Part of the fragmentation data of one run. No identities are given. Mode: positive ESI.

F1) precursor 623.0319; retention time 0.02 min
#M/Z	I(rel)
247.933	419
269.936	436
274.930	387
287.948	400
289.944	819
290.929	402
291.939	439
311.947	471
329.956	511
331.954	1287
333.945	465
349.966	508
351.960	1344
353.956	645
393.969	2427
413.976	1558
414.974	400
415.971	1703
455.989	2376
457.983	757
475.992	3129
477.989	4301
478.993	410
540.006	9999
541.007	1457
558.018	3634
559.018	534
623.031	8276

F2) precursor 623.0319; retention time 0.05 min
#M/Z	I(rel)
125.991	489
289.942	654
291.939	417
329.956	416
331.953	1219
351.959	888
353.958	586
393.972	1782
413.976	1169
415.974	1071
455.987	1467
457.985	776
475.993	1270
477.990	3128
540.006	7622
541.005	989
558.015	2697
559.017	372
623.032	9999

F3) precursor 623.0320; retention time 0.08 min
#M/Z	I(rel)
287.947	466
289.944	641
290.926	347
331.954	745
351.960	439
393.971	1681
395.969	391
413.976	1204
415.970	936
455.987	1707
457.987	377
475.995	1479
477.989	3271
540.006	7585
541.007	1110
558.017	2569
559.021	468
623.033	9999

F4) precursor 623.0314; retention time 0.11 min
#M/Z	I(rel)
269.935	568
289.945	401
331.954	868
351.960	715
393.970	1550
395.967	486
413.975	1028
415.973	976
455.987	1560
457.982	382
475.993	1947
477.988	3028
540.006	8452
541.010	1090
558.016	2060
559.021	372
623.034	9999

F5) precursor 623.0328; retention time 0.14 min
#M/Z	I(rel)
269.936	580
287.949	395
289.942	853
309.951	418
329.959	425
331.956	843
351.958	607
373.961	498
393.970	1456
413.976	1302
415.971	1241
455.987	1530
457.984	725
475.994	1889
477.990	3969
478.984	425
540.006	9391
541.007	970
558.015	3208
623.032	9999

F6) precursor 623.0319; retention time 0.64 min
#M/Z	I(rel)
269.937	445
289.942	358
309.955	389
311.949	365
329.957	486
331.952	849
333.950	365
351.961	416
352.946	352
373.963	448
393.969	1856
395.967	390
413.975	1042
415.972	1228
455.987	1552
457.983	464
475.995	1576
477.988	3654
478.987	486
540.006	7830
541.004	1019
558.016	2375
559.019	409
602.022	372
623.031	9999

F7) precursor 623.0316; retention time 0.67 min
#M/Z	I(rel)
269.938	364
290.927	503
331.950	742
351.961	585
353.953	432
393.969	1576
413.977	941
415.972	1120
455.986	1204
457.984	774
475.992	1710
477.989	3220
540.006	7855
541.006	932
558.017	2961
559.018	420
623.032	9999

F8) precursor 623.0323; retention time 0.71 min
#M/Z	I(rel)
269.937	438
290.926	411
331.955	1096
351.961	793
353.954	502
393.970	1980
413.976	1006
415.972	1125
455.988	1749
457.983	769
475.993	2152
477.989	3742
478.989	451
540.007	8122
541.009	1321
558.015	2606
623.032	9999

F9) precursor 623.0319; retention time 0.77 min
#M/Z	I(rel)
269.938	482
289.946	650
290.930	464
331.951	1047
333.949	497
351.958	698
352.942	441
353.958	445
391.977	527
393.971	2303
413.977	1089
415.974	1395
455.987	1812
457.984	533
475.993	2080
477.988	3606
478.991	476
540.006	9048
541.013	1222
558.019	2952
559.017	400
623.033	9999

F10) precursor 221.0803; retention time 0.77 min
#M/Z	I(rel)
81.068	294
131.049	325
139.078	309
149.062	597
150.065	356
160.053	422
177.054	1477
178.060	4082
179.061	319
188.045	496
205.050	1199
206.057	9320
207.060	1352
221.081	9999

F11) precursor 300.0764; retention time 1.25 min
#M/Z	I(rel)
135.010	1108
141.054	9999
142.058	859
153.021	2363
162.055	659
163.037	4855
171.033	1756
172.036	454
178.041	657
181.045	492
187.044	585
189.042	640
197.010	744
215.021	1050
273.022	347
275.059	599
293.072	1143
294.071	331

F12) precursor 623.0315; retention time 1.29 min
#M/Z	I(rel)
245.934	505
289.943	561
291.940	457
331.952	778
351.958	793
353.954	399
371.972	412
393.972	1491
413.975	1115
415.974	804
455.986	1336
457.986	494
475.995	2128
477.989	3082
540.004	8268
541.009	1205
558.017	2753
623.033	9999

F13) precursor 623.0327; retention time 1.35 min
#M/Z	I(rel)
125.990	514
331.954	1032
351.959	664
393.971	1393
411.978	415
413.976	977
415.971	842
455.987	1549
457.984	540
475.997	1772
477.990	2776
540.005	8714
541.012	1316
558.015	2634
623.031	9999

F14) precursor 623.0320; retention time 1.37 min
#M/Z	I(rel)
269.935	404
289.939	593
291.938	356
331.953	877
393.971	1550
413.973	984
415.972	1192
455.988	1958
475.991	1701
477.988	2791
540.005	6912
541.008	778
558.017	2405
559.018	436
623.032	9999

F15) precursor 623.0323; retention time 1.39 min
#M/Z	I(rel)
125.991	443
204.974	413
287.951	436
289.942	527
329.957	470
331.951	593
351.959	775
353.958	405
393.969	1957
413.976	980
415.973	889
455.987	1903
475.995	1366
477.989	3832
540.005	8379
541.007	1067
558.018	2355
559.017	446
623.032	9999

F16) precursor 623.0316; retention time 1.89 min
#M/Z	I(rel)
267.943	363
287.946	333
289.943	595
290.926	354
331.953	769
333.947	359
351.960	710
353.959	372
393.971	1743
413.977	1063
415.976	1173
455.986	1668
457.985	779
475.995	1645
477.988	2559
478.989	334
540.005	7115
541.005	832
558.016	2658
623.031	9999

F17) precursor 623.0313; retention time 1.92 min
#M/Z	I(rel)
125.991	347
287.948	371
289.943	653
290.929	352
331.953	903
351.960	643
353.957	410
391.973	382
393.971	1161
395.966	364
413.977	1151
415.974	1306
455.987	1754
457.983	546
475.992	1948
477.989	3213
478.987	441
540.006	8555
541.008	897
558.017	2535
623.032	9999

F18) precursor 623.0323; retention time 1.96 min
#M/Z	I(rel)
289.945	729
309.947	442
331.954	922
351.962	540
373.965	391
393.969	1925
413.973	947
415.973	1216
455.988	1639
457.984	411
475.993	1915
477.988	3099
540.006	7874
541.010	1049
558.018	3150
559.017	397
623.032	9999

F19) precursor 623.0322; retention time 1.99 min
#M/Z	I(rel)
269.937	467
289.942	550
291.938	507
329.958	604
331.954	974
351.960	988
393.971	1650
413.977	1129
415.975	1169
455.988	1892
457.983	524
475.996	1956
477.989	3861
478.987	417
496.008	411
540.005	8786
541.009	1067
558.016	2890
559.023	461
623.032	9999

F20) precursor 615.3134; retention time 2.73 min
#M/Z	I(rel)
153.052	442
165.055	934
171.119	488
183.061	495
201.125	485
261.149	828
273.113	584
279.087	400
301.142	9999
302.146	2494
317.136	3020
318.140	965
319.116	1263
319.151	7099
320.154	1366
321.133	704
321.168	2868
322.172	393
333.132	552
335.113	414
335.149	2013
336.153	516
337.105	6274
337.162	2171
338.123	962
339.144	1620
339.174	1086
341.156	1627

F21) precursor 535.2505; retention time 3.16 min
#M/Z	I(rel)
153.054	662
165.054	1197
166.057	312
173.131	333
189.125	333
217.119	7089
218.123	775
235.114	321
253.136	506
255.116	401
261.109	629
273.109	315
279.120	9999
280.122	1675
281.124	361
281.147	462
303.155	490

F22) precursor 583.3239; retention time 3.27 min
#M/Z	I(rel)
173.131	466
285.148	367
301.141	1023
303.157	9999
304.159	1413
305.164	421
317.135	663
319.152	433

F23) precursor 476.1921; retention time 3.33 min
#M/Z	I(rel)
107.049	1655
123.079	413
125.057	565
128.070	3608
135.043	903
137.057	455
139.074	977
153.054	5478
154.059	808
155.066	355
165.054	9999
166.058	1378
167.070	712
177.057	326
197.080	399
205.086	1152
217.085	317
243.099	439
245.117	1185
271.097	974
273.113	1566
299.095	343
317.099	563

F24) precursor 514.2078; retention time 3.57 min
#M/Z	I(rel)
107.049	1434
120.080	1246
125.060	347
127.040	392
135.043	748
139.075	904
153.054	4458
154.057	418
165.054	9999
166.058	1059
166.086	1052
173.133	423
205.087	659
217.086	356
243.101	374
245.117	1016
271.097	749
273.113	1127
299.091	462
317.102	717

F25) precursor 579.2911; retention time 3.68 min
#M/Z	I(rel)
107.052	1400
123.042	947
128.069	916
132.101	937
135.044	2192
153.053	5795
165.053	9999
166.057	1178
169.091	957
171.118	1291
173.132	5610
174.137	1029
181.084	1621
185.083	1050
197.083	901
199.112	1147
215.142	1147
231.170	2018
245.120	906
265.179	1291
271.097	1642
273.116	1955
299.089	1405
317.104	3269
317.173	4890
323.143	1024
337.161	906
579.291	1658

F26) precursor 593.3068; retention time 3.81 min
#M/Z	I(rel)
86.096	2225
107.048	859
125.059	383
135.044	1058
139.075	1052
153.054	5463
154.058	531
165.054	9999
166.058	951
167.068	386
173.132	968
185.081	778
197.078	343
205.085	816
215.143	409
225.159	353
243.101	539
245.117	1271
245.185	3818
246.191	516
271.096	1226
273.112	2004
274.114	359
278.139	1172
299.091	1650
317.102	3108
318.106	963
349.128	881

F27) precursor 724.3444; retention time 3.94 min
#M/Z	I(rel)
120.080	5898
139.075	427
153.054	3964
154.057	428
165.054	7460
167.071	506
173.132	727
185.080	802
197.080	444
205.086	669
217.134	809
229.154	9008
230.158	1117
245.126	1080
271.099	972
273.112	2395
299.092	2026
312.123	1514
317.102	9999
318.105	1944
349.128	5512
350.132	797
376.225	2337
377.229	517
464.169	1775
465.176	549
496.197	3703
497.202	821

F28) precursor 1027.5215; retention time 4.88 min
#M/Z	I(rel)
145.101	423
171.117	494
173.132	9999
174.136	1498
175.145	428
199.112	597
217.122	399
225.128	380
227.108	653
243.137	1470
245.117	871
245.152	526
263.131	644
443.226	395
461.235	699
479.243	664
489.229	757
507.237	809
510.293	708
525.251	401

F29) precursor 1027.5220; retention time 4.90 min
#M/Z	I(rel)
145.101	450
147.116	521
171.116	622
173.132	9999
174.135	1045
175.149	680
187.147	345
199.112	516
217.123	476
225.127	535
227.107	929
243.139	1578
245.117	1426
245.152	1053
263.128	856
443.223	455
461.234	587
471.219	314
479.244	656
489.225	565
507.238	860
508.243	327
510.296	518
525.244	403

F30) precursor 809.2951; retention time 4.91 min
#M/Z	I(rel)
144.044	1881
145.101	352
146.059	8915
147.063	904
171.116	1418
173.132	3154
174.135	528
191.961	307
199.112	894
208.006	2097
227.105	608
245.117	417
273.054	1979
275.051	568
337.015	9999
338.019	1553
339.013	3466
340.016	672
509.141	718
510.140	333
510.294	2267
511.150	388
511.296	477
527.152	377
529.167	5317
530.169	1594
531.165	2005
532.168	725

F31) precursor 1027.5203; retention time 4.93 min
#M/Z	I(rel)
113.059	308
145.100	389
171.118	476
173.132	9999
174.135	1288
175.147	368
199.112	469
225.127	511
227.107	665
243.138	1701
245.117	1006
245.151	316
263.127	715
443.224	379
461.233	539
471.215	426
479.242	560
489.225	728
507.239	973
508.241	373
525.249	570

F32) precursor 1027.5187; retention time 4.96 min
#M/Z	I(rel)
145.101	335
171.118	317
173.132	9999
174.135	1456
175.146	492
199.113	325
225.129	602
227.106	621
243.137	1808
245.117	575
245.151	489
263.127	420
443.221	491
461.233	524
462.234	321
463.244	315
471.216	414
479.243	696
489.227	688
490.235	436
507.238	1118
508.240	459
525.247	553

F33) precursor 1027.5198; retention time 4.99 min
#M/Z	I(rel)
145.099	319
147.116	329
171.116	508
173.132	9999
174.135	1333
199.112	455
225.126	644
227.107	492
243.138	1587
244.141	302
245.118	829
245.152	390
263.126	376
443.223	451
461.233	852
471.218	350
479.241	805
489.225	787
507.238	1032
508.237	312
525.250	624

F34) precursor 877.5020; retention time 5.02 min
#M/Z	I(rel)
120.080	881
123.079	608
130.086	2446
173.134	626
183.113	726
199.109	3222
312.187	779
318.181	2334
346.177	9140
347.180	1950
360.193	1854
361.202	632
397.245	1738
445.244	9999
446.247	2536
447.247	530
468.280	930
502.269	551
539.317	2355
540.321	814
542.300	539
563.258	712
601.331	963
638.388	7587
639.390	2409
640.393	849
756.423	906
841.473	551

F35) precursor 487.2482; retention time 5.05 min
#M/Z	I(rel)
119.085	327
131.084	598
143.086	412
145.100	933
158.108	940
171.118	841
173.132	9999
174.136	2004
199.111	1814
227.107	1514
245.116	461

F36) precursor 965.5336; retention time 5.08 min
#M/Z	I(rel)
199.107	1554
217.134	1097
223.107	868
245.128	1258
261.124	1199
318.181	923
320.161	9999
321.163	2037
346.177	5346
347.177	948
360.193	4970
361.196	967
397.244	1457
445.245	8617
446.248	2539
457.245	1487
502.266	2654
539.318	1033
542.298	4157
543.301	1246
587.321	888
624.373	3894
625.374	1741
756.429	1533
841.484	2023
842.481	899
861.454	843
912.520	957

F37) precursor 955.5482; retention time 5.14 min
#M/Z	I(rel)
197.164	828
199.107	1786
225.159	928
261.123	1060
300.191	7704
301.195	1323
318.181	1108
346.177	6205
347.180	1412
360.192	4855
361.194	989
397.246	1896
445.245	9999
446.248	2276
457.244	1038
468.283	737
482.298	2026
539.317	1291
542.297	3974
543.303	1429
587.318	1005
624.371	4008
625.375	1280
756.426	1322
757.433	690
841.483	2820
842.484	1380
912.516	1027

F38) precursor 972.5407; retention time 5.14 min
#M/Z	I(rel)
173.132	985
199.107	1898
217.133	985
223.108	1084
245.127	898
318.182	1120
320.161	9999
321.163	1567
346.175	6923
347.180	937
360.191	3735
361.199	853
397.245	1481
445.243	9818
446.250	2259
457.242	699
502.265	2500
539.319	1265
540.327	624
542.297	3195
543.298	1295
601.332	624
638.390	3972
639.390	1431
756.428	1576
841.480	1454
842.479	866
912.518	816

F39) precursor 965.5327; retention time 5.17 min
#M/Z	I(rel)
199.106	2261
261.123	1145
300.192	5932
301.196	1048
318.181	1214
334.176	6044
335.180	1147
346.176	8588
347.181	1969
360.192	4453
397.244	2639
431.227	2181
443.228	1109
445.245	9999
446.247	2888
482.298	1893
516.282	1750
528.282	2964
539.318	1545
542.297	3608
543.300	1345
624.371	2470
625.373	1033
638.389	1937
756.429	1527
841.482	2685
842.484	1528
912.522	1305

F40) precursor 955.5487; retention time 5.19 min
#M/Z	I(rel)
173.133	1045
197.163	1022
199.108	2380
225.159	852
261.123	948
263.135	828
277.155	1733
300.192	7031
312.192	760
318.180	1164
346.175	6025
360.191	4924
361.194	887
397.244	2285
440.408	725
445.244	9999
446.249	2245
457.243	1178
461.234	1258
482.294	2062
539.321	1073
542.298	3911
543.299	1175
624.373	3061
756.431	1520
841.478	2369
842.483	1771
912.520	1334

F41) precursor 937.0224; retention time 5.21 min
#M/Z	I(rel)
120.082	564
173.131	690
199.109	1673
263.139	9999
264.142	1865
277.155	671
312.191	535
318.181	1434
346.176	4902
347.181	1152
360.191	2268
361.195	547
397.246	1123
445.244	7172
446.250	1940
457.247	569
468.281	571
539.320	1048
540.326	444
542.297	1269
545.250	1738
546.253	809
587.321	882
624.372	3847
625.374	1047
756.431	709
841.483	1360
912.521	629

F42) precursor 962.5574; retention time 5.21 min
#M/Z	I(rel)
173.133	1057
199.108	2317
225.160	888
277.156	2522
300.192	6113
301.197	1072
318.181	1714
334.177	1732
346.177	7675
347.181	1590
360.192	3452
361.198	754
397.244	1544
440.410	976
445.245	9999
446.249	2644
482.299	1691
528.280	1039
539.319	1496
542.295	3342
545.252	3562
624.372	1047
638.386	3833
639.390	1511
756.432	1283
757.433	749
841.481	2522
842.486	1363

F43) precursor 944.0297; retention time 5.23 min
#M/Z	I(rel)
199.107	1263
261.123	420
263.139	9999
264.142	1551
318.181	892
327.202	371
346.176	4619
347.180	1063
360.192	2009
361.194	483
397.245	1085
445.244	7309
446.248	2060
457.245	380
468.280	397
539.318	1169
540.321	377
542.298	1284
543.299	413
601.336	682
638.386	3691
639.388	1369
686.386	381
756.427	663
757.431	453
841.482	1350
842.484	630
912.518	632

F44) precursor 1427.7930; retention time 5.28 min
#M/Z	I(rel)
199.107	540
312.191	430
346.176	3637
347.181	602
397.245	3000
398.248	690
445.244	9999
446.247	3230
447.248	605
468.282	909
539.317	935
558.292	367
624.370	2196
625.375	679
671.371	591
756.429	2353
757.431	1163
841.482	4738
842.484	1866
843.486	757
912.518	2118
913.521	1060
914.525	453
983.556	1930
984.560	1091
1068.610	4404
1069.611	2551
1070.618	734

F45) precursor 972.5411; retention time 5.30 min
#M/Z	I(rel)
199.108	1992
231.148	1006
259.141	1095
261.123	829
318.180	741
334.177	9154
335.179	1587
346.176	5644
347.177	1086
360.192	5649
361.197	1061
397.244	1883
445.245	9999
446.247	2496
457.243	1241
468.282	883
516.281	2472
538.327	943
539.319	1522
542.298	4736
543.302	1222
624.370	3584
625.376	1011
756.430	1576
841.484	1822
842.483	745
875.470	780
912.518	795

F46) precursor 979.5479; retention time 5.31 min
#M/Z	I(rel)
199.108	1532
231.149	972
259.144	937
261.124	705
318.182	958
334.176	9999
335.179	1902
346.176	5175
347.179	1068
360.192	4360
361.195	909
397.245	1609
445.245	8627
446.248	2226
457.245	1016
516.283	2634
517.286	819
539.320	1301
542.298	3962
543.301	1293
601.335	1111
638.387	3952
639.391	1395
756.431	1226
841.483	2046
842.484	1012
875.468	808
912.521	937

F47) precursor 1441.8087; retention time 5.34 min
#M/Z	I(rel)
173.131	362
199.105	411
245.114	342
312.191	417
346.175	3039
397.242	2680
398.249	419
445.245	9999
446.248	2077
447.247	543
468.279	693
539.320	1293
558.287	328
638.389	1777
671.373	590
756.427	1777
757.431	1107
841.480	3545
842.486	1576
843.492	439
912.519	1117
913.524	809
983.556	1846
984.569	687
1082.625	4394
1083.628	2431
1084.640	888

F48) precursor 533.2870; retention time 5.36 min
#M/Z	I(rel)
97.066	305
99.044	392
109.100	248
111.080	269
123.076	243
133.101	266
137.057	239
161.099	264
171.115	628
173.132	2068
174.134	622
181.084	246
183.117	651
185.096	253
197.132	262
199.112	326
203.104	666
211.092	300
227.142	1610
255.132	554
267.133	341
271.129	1804
279.121	377
285.146	6279
286.147	922
287.153	439
531.364	566
533.287	9999

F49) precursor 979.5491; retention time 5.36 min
#M/Z	I(rel)
173.131	2629
199.108	1117
213.124	983
231.149	906
259.143	958
334.176	9999
335.179	2315
346.175	3742
360.192	7475
361.196	1345
397.249	1678
445.245	5405
446.247	1470
457.246	1629
459.260	3899
468.284	851
516.282	1982
533.284	1911
534.291	1217
539.322	1483
542.299	4206
543.293	1296
587.322	1280
624.370	2229
638.390	2132
756.428	1361
841.480	1200
855.500	951

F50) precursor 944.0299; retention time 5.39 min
#M/Z	I(rel)
84.080	431
199.107	1127
261.123	400
277.155	9999
278.158	1662
318.181	712
346.176	3757
347.178	834
360.192	2228
361.196	534
397.244	1128
445.244	5551
446.248	1512
457.245	470
459.260	870
468.281	404
539.318	943
542.298	1767
543.300	587
587.320	627
624.371	2988
625.375	925
672.375	376
756.429	676
757.432	368
841.482	1311
842.486	617
912.520	598

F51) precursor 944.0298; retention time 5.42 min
#M/Z	I(rel)
84.081	861
199.108	1291
277.155	9999
278.157	1620
312.192	540
318.180	550
346.176	5331
347.180	689
360.191	2350
361.198	668
397.246	1164
398.245	509
445.245	6821
446.250	1472
447.253	516
457.243	597
459.257	720
539.319	1080
542.297	1510
587.321	553
624.372	3095
625.375	1069
672.375	523
756.433	1036
757.433	622
841.481	1229
842.484	622
912.523	652

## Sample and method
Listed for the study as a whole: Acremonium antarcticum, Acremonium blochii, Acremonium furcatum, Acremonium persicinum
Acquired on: impact HD
Study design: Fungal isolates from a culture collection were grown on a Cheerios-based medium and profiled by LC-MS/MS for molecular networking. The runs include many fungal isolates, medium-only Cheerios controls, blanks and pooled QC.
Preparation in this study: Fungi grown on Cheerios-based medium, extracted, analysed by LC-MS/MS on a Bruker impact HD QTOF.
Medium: Cheerios-based medium
Method: LC-MS/MS, Bruker impact HD
Study: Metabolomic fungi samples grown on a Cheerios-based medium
